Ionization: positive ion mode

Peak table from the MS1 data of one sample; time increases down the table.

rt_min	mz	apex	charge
3.68	522.341	8.1e3	1
3.68	219.896	2.6e3	-
3.69	761.591	2.7e3	-
3.69	740.414	3.6e3	-
3.69	115.961	2.3e3	-
3.71	168.026	3.3e3	-
3.71	734.465	2.8e3	-
3.71	725.560	2.6e3	-
3.71	255.010	2.6e3	-
3.72	705.593	2.5e3	-
3.72	806.563	3.5e3	-
3.72	704.576	2.7e3	-
3.73	219.896	2.4e3	-
3.73	732.452	9.0e3	1
3.74	754.430	1.2e4	1
3.74	574.357	6.8e3	1
3.74	124.086	5.0e3	-
3.74	556.348	3.2e3	-
3.74	81.521	1.2e4	-
3.74	126.990	3.4e3	-
3.76	279.092	7.4e3	-
3.76	761.581	4.1e3	-
3.77	298.043	2.9e3	-
3.77	115.959	2.5e3	-
3.78	703.574	4.0e3	-
3.78	101.950	3.4e3	-
3.79	130.967	1.8e4	-
3.80	761.595	4.8e3	-
3.80	126.992	2.9e3	-
3.80	733.454	2.7e3	-
3.80	301.076	2.5e3	-
3.81	257.975	3.0e3	-
3.81	461.149	2.4e3	-
3.82	204.174	4.1e3	-
3.82	562.357	4.0e3	-
3.82	218.977	2.5e3	-
3.82	255.013	2.4e3	-
3.82	770.427	3.9e3	-
3.82	168.024	2.5e3	-
3.83	806.561	4.2e3	-
3.83	315.178	2.8e3	-
3.83	676.800	4.6e3	2
3.83	398.762	4.0e3	-
3.83	657.822	3.5e3	-
3.83	282.903	2.6e3	-
3.84	137.987	2.5e3	-
3.84	478.327	2.5e3	-
3.85	748.447	1.0e4	-
3.85	399.770	3.3e3	-
3.85	917.074	2.8e3	-
3.86	732.452	8.2e3	1
3.86	353.233	1.5e4	1
3.86	574.358	1.2e4	-
3.86	522.341	1.1e4	1
3.86	772.421	8.9e3	1
3.86	540.353	7.3e3	-
3.86	698.444	5.4e3	-
3.87	317.210	7.6e3	-
3.87	335.223	4.3e3	-
3.87	375.213	4.0e3	-
3.88	904.310	3.6e3	-
3.88	807.563	2.5e3	-
3.89	775.130	1.1e4	-
3.89	780.550	7.9e3	-
3.89	808.588	4.6e3	-
3.89	986.338	3.1e3	-
3.89	837.131	2.5e3	-
3.89	678.427	5.7e3	-
3.89	787.601	3.4e3	-
3.89	993.330	3.2e3	-
3.89	724.380	3.1e3	-
3.89	823.919	2.9e3	-
3.89	638.575	2.8e3	-
3.90	834.601	1.4e4	-
3.90	638.345	8.2e3	-
3.90	678.365	8.1e3	-
3.90	834.757	7.4e3	-
3.90	601.934	3.5e3	-
3.90	398.760	2.6e3	-
3.90	834.521	1.8e4	-
3.90	834.675	1.0e4	-
3.90	678.299	1.0e4	-
3.90	775.200	1.0e4	-
3.90	834.832	4.7e3	-
3.90	637.222	4.4e3	-
3.90	602.880	4.4e3	-
3.90	837.443	4.0e3	-
3.91	678.176	1.5e4	-
3.91	782.565	8.8e3	-
3.91	986.159	5.7e3	-
3.91	775.350	4.8e3	-
3.91	602.935	3.8e3	-
3.91	560.381	3.2e3	-
3.91	601.826	2.8e3	-
3.91	758.568	1.7e4	-
3.91	723.454	1.4e4	-
3.91	677.050	4.9e3	-
3.92	638.460	6.1e3	-
3.92	776.339	4.5e3	-
3.92	906.891	3.3e3	-
